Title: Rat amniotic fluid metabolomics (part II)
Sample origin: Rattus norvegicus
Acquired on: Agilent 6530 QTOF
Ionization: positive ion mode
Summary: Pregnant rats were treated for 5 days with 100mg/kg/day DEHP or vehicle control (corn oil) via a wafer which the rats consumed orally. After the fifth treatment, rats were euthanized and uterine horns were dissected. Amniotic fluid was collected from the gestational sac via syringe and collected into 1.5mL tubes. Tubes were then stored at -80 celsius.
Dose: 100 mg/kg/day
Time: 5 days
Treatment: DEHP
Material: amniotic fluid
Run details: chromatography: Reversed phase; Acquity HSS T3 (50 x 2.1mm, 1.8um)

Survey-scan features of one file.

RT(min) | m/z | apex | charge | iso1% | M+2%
2.23 | 245.149 | 3.4e3 | - | - | -
2.26 | 226.108 | 2.2e3 | - | - | -
2.27 | 126.980 | 4.3e3 | - | - | -
2.28 | 147.111 | 2.8e3 | - | - | -
2.28 | 217.154 | 1.7e3 | - | - | -
2.29 | 97.970 | 3.6e3 | - | - | -
2.29 | 132.003 | 3.2e3 | - | - | -
2.29 | 144.102 | 2.2e3 | - | - | -
2.29 | 143.999 | 1.7e3 | - | - | -
2.29 | 182.082 | 1.7e3 | - | - | -
2.30 | 185.040 | 2.5e3 | - | - | -
2.30 | 96.962 | 1.8e3 | - | - | -
2.31 | 298.115 | 2.3e3 | 1 | 19 | -
2.32 | 167.013 | 4.7e3 | - | - | -
2.32 | 129.979 | 1.9e3 | - | - | -
2.33 | 320.098 | 3.6e3 | 1 | 22 | -
2.33 | 923.015 | 2.0e3 | - | - | -
2.34 | 130.004 | 1.8e3 | - | - | -
2.35 | 142.966 | 3.6e3 | - | - | -
2.39 | 147.078 | 2.6e3 | - | - | -
2.39 | 245.113 | 2.0e3 | - | - | -
2.40 | 175.084 | 2.7e3 | - | - | -
2.41 | 178.088 | 2.1e3 | - | - | -
2.43 | 149.134 | 2.1e3 | - | - | -
2.45 | 148.041 | 5.1e3 | - | - | -
2.45 | 93.039 | 1.9e3 | - | - | -
2.45 | 265.975 | 1.8e3 | - | - | -
2.46 | 467.052 | 1.8e3 | - | - | -
2.46 | 210.015 | 8.2e3 | - | - | -
2.46 | 204.005 | 3.6e3 | - | - | -
2.46 | 107.017 | 3.5e3 | - | - | -
2.46 | 765.201 | 3.3e3 | 1 | 45 | -
2.46 | 451.620 | 2.9e3 | 2 | 59 | -
2.46 | 572.116 | 2.7e3 | - | - | -
2.46 | 549.132 | 1.8e3 | - | - | -
2.47 | 578.131 | 6.9e3 | 1 | 30 | -
2.47 | 331.131 | 5.0e3 | 1 | 22 | -
2.47 | 397.080 | 3.9e3 | 1 | 29 | -
2.47 | 759.184 | 2.9e3 | 1 | 40 | 25
2.47 | 550.139 | 2.1e3 | - | - | -
2.47 | 484.595 | 1.8e3 | - | - | -
2.48 | 584.148 | 3.0e3 | - | - | -
2.48 | 737.199 | 2.0e3 | 1 | 61 | -
2.48 | 123.001 | 1.9e3 | - | - | -
2.48 | 462.612 | 1.6e3 | 2 | 51 | -
2.51 | 320.063 | 5.8e3 | 1 | 18 | -
2.51 | 237.052 | 4.9e3 | 1 | 18 | 78
2.51 | 298.080 | 3.3e3 | - | - | -
2.53 | 182.950 | 3.9e3 | - | - | -
2.53 | 116.038 | 2.1e3 | - | - | -
2.54 | 126.950 | 3.9e3 | - | - | -
2.54 | 194.082 | 3.1e3 | - | - | -
2.54 | 131.970 | 2.4e3 | - | - | -
2.61 | 149.057 | 1.7e3 | - | - | -
2.61 | 221.094 | 5.5e3 | - | - | -
2.61 | 100.073 | 2.7e3 | - | - | -
2.63 | 305.083 | 3.7e3 | - | - | -
2.63 | 223.082 | 3.4e3 | - | - | -
2.63 | 116.070 | 2.6e3 | - | - | -
2.63 | 128.070 | 1.8e3 | - | - | -
2.63 | 145.037 | 1.8e3 | - | - | -
2.64 | 194.117 | 4.4e3 | - | - | -
2.64 | 144.984 | 1.8e3 | - | - | -
2.66 | 126.982 | 5.1e3 | - | - | -
2.66 | 202.143 | 2.3e3 | - | - | -
2.66 | 96.961 | 2.0e3 | - | - | -
2.68 | 158.003 | 5.3e3 | - | - | -
2.68 | 86.096 | 5.2e3 | - | - | -
2.68 | 178.122 | 2.1e3 | - | - | -
2.68 | 195.111 | 2.0e3 | - | - | -
2.69 | 143.993 | 2.1e3 | - | - | -
2.73 | 127.048 | 2.5e3 | - | - | -
2.73 | 265.079 | 2.2e3 | - | - | -
2.76 | 157.083 | 3.9e3 | - | - | -
2.76 | 167.086 | 2.9e3 | - | - | -
2.76 | 168.064 | 2.3e3 | - | - | -
2.77 | 182.985 | 5.1e3 | - | - | -
2.78 | 118.086 | 4.6e3 | - | - | -
2.78 | 211.107 | 2.2e3 | - | - | -
2.79 | 250.094 | 3.0e3 | 1 | 18 | -
2.82 | 169.096 | 7.8e3 | - | - | -
2.82 | 199.107 | 5.7e3 | 1 | 14 | -
2.82 | 228.157 | 2.7e3 | - | - | -
2.82 | 145.041 | 1.8e3 | - | - | -
2.83 | 147.110 | 2.2e3 | - | - | -
2.85 | 328.140 | 5.8e3 | 1 | 18 | -
2.85 | 143.998 | 2.0e3 | - | - | -
2.85 | 145.044 | 1.7e3 | - | - | -
2.87 | 203.035 | 2.2e3 | - | - | -
2.87 | 143.959 | 1.9e3 | - | - | -
2.87 | 184.991 | 1.7e3 | - | - | -
2.87 | 115.958 | 1.7e3 | - | - | -
2.87 | 116.028 | 1.7e3 | - | - | -
2.88 | 72.081 | 3.0e3 | - | - | -
2.88 | 61.009 | 2.3e3 | - | - | -
2.89 | 267.078 | 2.0e3 | - | - | -
2.89 | 147.113 | 1.8e3 | - | - | -
2.90 | 97.970 | 3.2e3 | - | - | -
2.90 | 189.124 | 2.3e3 | - | - | -
2.92 | 191.080 | 1.9e3 | - | - | -
2.92 | 136.043 | 1.8e3 | - | - | -
2.92 | 167.113 | 1.8e3 | - | - | -
2.93 | 187.040 | 7.4e3 | - | - | -
2.93 | 144.986 | 1.9e3 | - | - | -
2.94 | 130.003 | 1.9e3 | - | - | -
2.94 | 143.036 | 1.9e3 | - | - | -
2.95 | 227.137 | 2.2e3 | - | - | -
2.95 | 249.010 | 2.0e3 | - | - | -
2.96 | 140.068 | 2.7e3 | - | - | -
2.97 | 211.560 | 2.1e3 | - | - | -
2.97 | 202.143 | 8.0e3 | 1 | 16 | -
2.97 | 142.966 | 4.2e3 | - | - | -
2.97 | 326.147 | 2.2e3 | - | - | -
2.98 | 151.041 | 1.9e3 | - | - | -
2.99 | 188.567 | 2.6e3 | - | - | -
3.02 | 283.123 | 4.5e3 | 1 | 23 | -
3.04 | 170.989 | 1.7e3 | - | - | -
3.05 | 178.122 | 2.2e3 | - | - | -
3.06 | 171.063 | 5.0e3 | 1 | 10 | -
3.06 | 261.143 | 1.9e3 | - | - | -
3.07 | 129.979 | 2.1e3 | - | - | -
3.07 | 130.082 | 1.7e3 | - | - | -
3.11 | 184.989 | 1.7e3 | - | - | -
3.12 | 419.182 | 2.7e3 | 1 | 33 | -
3.12 | 100.113 | 1.9e3 | - | - | -
3.13 | 221.252 | 1.6e3 | - | - | -
3.14 | 146.117 | 7.2e3 | - | - | -
3.14 | 147.114 | 1.7e3 | - | - | -
3.19 | 359.182 | 1.9e3 | - | - | -
3.22 | 155.117 | 3.0e3 | - | - | -
3.22 | 520.177 | 6.2e3 | 1 | 25 | 13
3.22 | 184.995 | 1.8e3 | - | - | -
3.24 | 279.083 | 2.0e3 | - | - | -
3.25 | 111.526 | 4.1e3 | - | - | -
3.25 | 142.061 | 2.1e3 | - | - | -
3.26 | 151.047 | 2.7e3 | - | - | -
3.26 | 86.060 | 2.2e3 | - | - | -
3.27 | 202.108 | 8.1e3 | 1 | 14 | -
3.27 | 384.115 | 7.4e3 | 1 | 20 | -
3.27 | 499.158 | 5.9e3 | 1 | 22 | -
3.27 | 264.083 | 5.3e3 | 1 | 14 | -
3.27 | 493.149 | 4.4e3 | 1 | 24 | -
3.27 | 734.233 | 3.9e3 | 1 | 31 | -
3.27 | 156.046 | 3.6e3 | - | - | -
3.27 | 290.082 | 3.1e3 | - | - | -
3.27 | 134.062 | 2.8e3 | - | - | -
3.27 | 184.096 | 2.5e3 | - | - | -
3.27 | 274.038 | 1.7e3 | - | - | -
3.27 | 299.092 | 6.0e3 | 1 | 24 | -
3.27 | 90.055 | 5.3e3 | - | - | -
3.27 | 120.532 | 4.1e3 | - | - | -
3.27 | 492.142 | 3.7e3 | - | - | -
3.27 | 315.063 | 3.4e3 | - | - | -
3.27 | 319.037 | 3.0e3 | 1 | 32 | -
3.27 | 696.288 | 2.7e3 | 1 | 41 | -
3.27 | 481.170 | 2.2e3 | - | - | -
3.27 | 740.250 | 2.1e3 | 1 | 35 | -
3.27 | 152.047 | 1.8e3 | - | - | -
3.28 | 367.621 | 2.1e3 | 2 | 51 | -
3.32 | 301.067 | 6.9e3 | - | - | -
3.33 | 140.068 | 2.9e3 | - | - | -
3.33 | 136.042 | 1.8e3 | - | - | -
3.34 | 143.037 | 1.7e3 | - | - | -
3.35 | 279.131 | 2.5e3 | - | - | -
3.36 | 184.992 | 1.8e3 | - | - | -
3.37 | 97.970 | 3.0e3 | - | - | -
3.37 | 279.135 | 2.6e3 | - | - | -
3.37 | 198.054 | 1.7e3 | - | - | -
3.40 | 219.055 | 4.0e3 | - | - | -
3.41 | 151.038 | 2.0e3 | - | - | -
3.42 | 59.050 | 2.6e3 | - | - | -
3.42 | 143.997 | 2.5e3 | - | - | -
3.44 | 100.112 | 5.6e3 | - | - | -
3.44 | 147.116 | 2.3e3 | - | - | -
3.46 | 143.035 | 1.8e3 | - | - | -
3.47 | 193.094 | 2.9e3 | - | - | -
3.48 | 61.008 | 2.8e3 | - | - | -
3.48 | 203.028 | 2.7e3 | - | - | -
3.48 | 129.979 | 2.6e3 | - | - | -
3.51 | 242.100 | 5.3e3 | - | - | -
3.52 | 278.058 | 3.3e3 | - | - | -
3.53 | 256.076 | 3.4e3 | - | - | -
3.55 | 217.105 | 6.7e3 | 1 | 13 | -
3.56 | 197.128 | 4.0e3 | - | - | -
3.56 | 196.097 | 2.9e3 | - | - | -
3.56 | 160.091 | 2.6e3 | - | - | -
3.56 | 249.063 | 1.8e3 | - | - | -
3.57 | 131.065 | 3.6e3 | - | - | -
3.57 | 447.136 | 3.0e3 | 1 | 33 | 103
3.57 | 170.061 | 2.2e3 | - | - | -
3.57 | 675.198 | 1.7e3 | 1 | 61 | 64
3.57 | 289.050 | 6.9e3 | 1 | 16 | 54
3.57 | 161.086 | 6.5e3 | 1 | 12 | -
3.57 | 147.059 | 6.0e3 | - | - | -
3.57 | 653.220 | 5.5e3 | 1 | 49 | 66
3.57 | 144.080 | 5.0e3 | - | - | -
3.57 | 431.170 | 5.0e3 | 1 | 36 | 107
3.57 | 651.223 | 3.3e3 | 1 | 62 | -
3.57 | 143.068 | 2.6e3 | - | - | -
3.58 | 132.090 | 7.1e3 | - | - | -
3.58 | 130.067 | 5.3e3 | - | - | -
3.58 | 133.080 | 4.0e3 | - | - | -
3.58 | 243.054 | 3.9e3 | - | - | -
3.58 | 145.077 | 3.0e3 | - | - | -
3.58 | 247.127 | 2.1e3 | - | - | -
3.58 | 147.108 | 1.9e3 | - | - | -
3.59 | 118.080 | 3.8e3 | - | - | -
3.59 | 245.049 | 2.4e3 | - | - | -
3.60 | 312.132 | 5.3e3 | 1 | 22 | -
3.63 | 334.113 | 8.0e3 | - | - | -
3.64 | 384.116 | 6.9e3 | 1 | 21 | -
3.64 | 129.979 | 2.4e3 | - | - | -
3.70 | 140.071 | 2.8e3 | - | - | -
3.70 | 367.151 | 1.8e3 | - | - | -
3.72 | 132.102 | 6.7e3 | - | - | -
3.72 | 201.044 | 4.8e3 | - | - | -
3.72 | 98.536 | 2.5e3 | - | - | -
3.72 | 181.083 | 1.9e3 | - | - | -
3.72 | 89.531 | 5.2e3 | - | - | -
3.74 | 197.127 | 2.9e3 | - | - | -
3.75 | 158.004 | 5.0e3 | - | - | -
3.77 | 59.050 | 4.9e3 | - | - | -
3.77 | 135.101 | 2.0e3 | - | - | -
3.77 | 117.090 | 1.6e3 | - | - | -
3.77 | 107.541 | 2.1e3 | - | - | -
3.78 | 87.029 | 1.8e3 | - | - | -
3.79 | 130.003 | 1.8e3 | - | - | -
3.80 | 131.524 | 2.0e3 | - | - | -
3.82 | 129.979 | 2.7e3 | - | - | -
3.86 | 461.214 | 4.2e3 | - | - | -
3.87 | 376.196 | 4.5e3 | 1 | 20 | -
3.87 | 258.076 | 1.7e3 | - | - | -
3.89 | 185.128 | 5.2e3 | 1 | 15 | -
3.90 | 208.117 | 1.8e3 | - | - | -
3.91 | 153.139 | 3.2e3 | - | - | -
3.91 | 128.985 | 1.7e3 | - | - | -
3.97 | 144.987 | 2.0e3 | - | - | -
3.97 | 127.985 | 1.7e3 | - | - | -
4.01 | 178.084 | 1.8e3 | - | - | -
4.02 | 143.035 | 2.1e3 | - | - | -
4.04 | 130.003 | 1.8e3 | - | - | -
4.05 | 181.086 | 2.7e3 | - | - | -
4.10 | 187.094 | 3.0e3 | - | - | -
4.11 | 229.154 | 2.2e3 | - | - | -
4.12 | 166.086 | 2.8e3 | - | - | -
4.13 | 217.095 | 6.2e3 | 1 | 17 | -
4.14 | 236.129 | 3.9e3 | 1 | 19 | -
4.17 | 171.112 | 2.2e3 | - | - | -
4.17 | 139.074 | 3.9e3 | - | - | -
4.19 | 129.980 | 3.0e3 | - | - | -
4.20 | 296.136 | 6.2e3 | 1 | 15 | -
4.20 | 115.076 | 3.7e3 | - | - | -
4.22 | 178.122 | 2.0e3 | - | - | -
4.23 | 182.079 | 2.4e3 | - | - | -
4.23 | 61.008 | 1.8e3 | - | - | -
4.25 | 127.986 | 1.8e3 | - | - | -
4.25 | 85.042 | 1.7e3 | - | - | -
4.28 | 220.120 | 3.0e3 | - | - | -
4.28 | 267.043 | 1.8e3 | - | - | -
4.29 | 215.023 | 5.4e3 | - | - | -
4.29 | 175.034 | 4.9e3 | - | - | -
4.29 | 226.019 | 2.3e3 | - | - | -
4.29 | 178.124 | 1.8e3 | - | - | -
4.30 | 129.984 | 3.1e3 | - | - | -
4.30 | 226.016 | 2.5e3 | - | - | -
4.31 | 251.071 | 5.7e3 | 1 | 16 | -
4.31 | 140.068 | 2.2e3 | - | - | -
4.31 | 281.115 | 1.9e3 | - | - | -
4.31 | 257.036 | 1.8e3 | - | - | -
4.32 | 135.101 | 2.0e3 | - | - | -
4.36 | 143.999 | 3.2e3 | - | - | -
4.37 | 158.116 | 4.9e3 | 1 | 13 | -
4.41 | 247.085 | 3.3e3 | - | - | -
4.45 | 198.045 | 6.1e3 | 1 | 9 | -
4.45 | 117.549 | 2.0e3 | - | - | -
4.46 | 227.175 | 6.7e3 | 1 | 16 | -
4.46 | 143.998 | 3.0e3 | - | - | -
4.47 | 129.979 | 2.9e3 | - | - | -
4.47 | 130.002 | 1.9e3 | - | - | -
4.47 | 97.037 | 3.6e3 | - | - | -
4.48 | 229.155 | 3.7e3 | - | - | -
4.50 | 333.695 | 3.2e3 | 1 | 11 | -
4.50 | 96.962 | 2.2e3 | - | - | -
4.52 | 129.984 | 2.8e3 | - | - | -
4.52 | 127.985 | 1.7e3 | - | - | -
4.53 | 166.084 | 1.8e3 | - | - | -
4.54 | 151.036 | 2.1e3 | - | - | -
4.55 | 132.004 | 3.6e3 | - | - | -
4.55 | 248.119 | 3.0e3 | - | - | -
4.55 | 85.043 | 1.7e3 | - | - | -
4.56 | 128.984 | 1.8e3 | - | - | -
4.57 | 150.051 | 2.2e3 | - | - | -
4.59 | 110.009 | 4.7e3 | - | - | -
4.59 | 129.979 | 3.0e3 | - | - | -
4.59 | 184.997 | 1.9e3 | - | - | -
4.60 | 158.999 | 2.0e3 | - | - | -
4.60 | 185.078 | 2.0e3 | - | - | -
4.62 | 179.068 | 2.0e3 | - | - | -
4.62 | 144.986 | 1.8e3 | - | - | -
4.62 | 170.988 | 1.7e3 | - | - | -
4.64 | 149.003 | 1.6e3 | - | - | -
4.65 | 164.071 | 3.9e3 | - | - | -
4.65 | 186.057 | 2.2e3 | - | - | -
4.66 | 186.053 | 2.5e3 | - | - | -
4.69 | 226.017 | 3.4e3 | - | - | -
4.69 | 267.044 | 3.1e3 | 1 | 22 | -
4.69 | 129.979 | 2.9e3 | - | - | -
4.69 | 257.035 | 2.8e3 | - | - | -
4.69 | 169.010 | 1.9e3 | - | - | -
4.70 | 175.034 | 8.0e3 | - | - | -
4.70 | 215.023 | 8.0e3 | - | - | -
4.70 | 321.063 | 2.8e3 | 1 | 21 | -
4.70 | 216.061 | 2.3e3 | - | - | -
4.71 | 189.531 | 3.1e3 | - | - | -
4.71 | 242.064 | 3.0e3 | - | - | -
4.71 | 166.054 | 2.6e3 | - | - | -
4.71 | 153.031 | 2.6e3 | - | - | -
4.71 | 273.218 | 2.1e3 | - | - | -
4.72 | 257.038 | 2.6e3 | - | - | -
4.72 | 202.048 | 3.2e3 | - | - | -
4.72 | 168.010 | 2.1e3 | - | - | -
4.77 | 181.085 | 2.4e3 | - | - | -
4.78 | 105.034 | 1.8e3 | - | - | -
4.80 | 168.014 | 1.7e3 | - | - | -
4.83 | 129.980 | 3.3e3 | - | - | -
4.83 | 143.104 | 2.2e3 | - | - | -
4.83 | 239.148 | 1.7e3 | - | - | -
4.85 | 130.159 | 3.4e3 | - | - | -
4.87 | 127.985 | 2.0e3 | - | - | -
4.87 | 184.996 | 1.8e3 | - | - | -
4.87 | 184.992 | 1.9e3 | - | - | -
4.88 | 190.050 | 4.0e3 | - | - | -
4.89 | 143.106 | 2.0e3 | - | - | -
4.91 | 228.064 | 5.6e3 | - | - | -
4.91 | 229.063 | 4.2e3 | - | - | -
4.94 | 174.056 | 1.7e3 | - | - | -
4.95 | 116.070 | 2.3e3 | - | - | -
4.95 | 166.087 | 2.0e3 | - | - | -
4.96 | 143.959 | 2.1e3 | - | - | -
4.97 | 234.134 | 4.5e3 | - | - | -
4.97 | 256.115 | 2.4e3 | - | - | -
4.97 | 130.002 | 2.0e3 | - | - | -
4.99 | 85.043 | 1.8e3 | - | - | -
4.99 | 136.042 | 1.7e3 | - | - | -
5.00 | 241.109 | 2.3e3 | - | - | -
5.01 | 281.100 | 7.5e3 | 1 | 15 | -
5.02 | 277.133 | 3.5e3 | - | - | -
5.02 | 116.028 | 2.1e3 | - | - | -
5.05 | 170.989 | 1.8e3 | - | - | -
5.06 | 329.111 | 6.4e3 | - | - | -
5.06 | 197.082 | 1.7e3 | - | - | -
5.07 | 134.039 | 1.9e3 | - | - | -
5.11 | 182.984 | 4.2e3 | - | - | -
5.11 | 158.997 | 2.5e3 | - | - | -
5.11 | 184.997 | 1.9e3 | - | - | -
5.12 | 305.158 | 2.0e3 | - | - | -
5.12 | 143.998 | 2.9e3 | - | - | -
5.13 | 259.088 | 3.1e3 | - | - | -
5.14 | 149.005 | 1.7e3 | - | - | -
5.15 | 128.985 | 1.7e3 | - | - | -
5.17 | 115.958 | 1.8e3 | - | - | -
5.21 | 158.012 | 4.7e3 | - | - | -
5.21 | 182.995 | 3.9e3 | - | - | -
5.22 | 211.153 | 3.2e3 | - | - | -
5.23 | 261.133 | 5.0e3 | - | - | -
5.23 | 151.045 | 2.2e3 | - | - | -
5.23 | 262.134 | 1.8e3 | - | - | -
5.25 | 129.993 | 3.1e3 | - | - | -
5.26 | 161.073 | 2.4e3 | - | - | -
5.27 | 183.001 | 3.0e3 | - | - | -
5.27 | 65.047 | 1.8e3 | - | - | -
5.28 | 218.036 | 1.8e3 | - | - | -
5.30 | 93.055 | 7.0e3 | 1 | 10 | -
5.30 | 273.077 | 5.3e3 | - | - | -
5.30 | 274.084 | 2.6e3 | - | - | -
5.30 | 223.011 | 1.9e3 | - | - | -
5.31 | 195.124 | 1.7e3 | - | - | -
5.35 | 159.007 | 2.7e3 | - | - | -
5.37 | 127.994 | 1.7e3 | - | - | -
5.38 | 170.125 | 2.2e3 | - | - | -
5.39 | 144.008 | 2.6e3 | - | - | -
5.39 | 116.077 | 1.8e3 | - | - | -
5.41 | 134.048 | 1.8e3 | - | - | -
5.41 | 178.127 | 1.8e3 | - | - | -
5.42 | 118.094 | 3.0e3 | - | - | -
5.42 | 85.050 | 1.8e3 | - | - | -
5.43 | 251.058 | 3.0e3 | - | - | -
5.43 | 181.092 | 4.0e3 | - | - | -
5.43 | 142.975 | 3.6e3 | - | - | -
5.45 | 182.993 | 3.7e3 | - | - | -
5.45 | 143.043 | 1.8e3 | - | - | -
5.45 | 185.004 | 1.7e3 | - | - | -
5.47 | 149.010 | 1.8e3 | - | - | -
5.48 | 129.983 | 3.4e3 | - | - | -
5.48 | 184.999 | 2.0e3 | - | - | -
5.49 | 118.087 | 2.8e3 | - | - | -
5.50 | 143.965 | 2.5e3 | - | - | -
5.51 | 61.012 | 1.8e3 | - | - | -
5.52 | 144.987 | 1.7e3 | - | - | -
5.53 | 85.046 | 1.9e3 | - | - | -
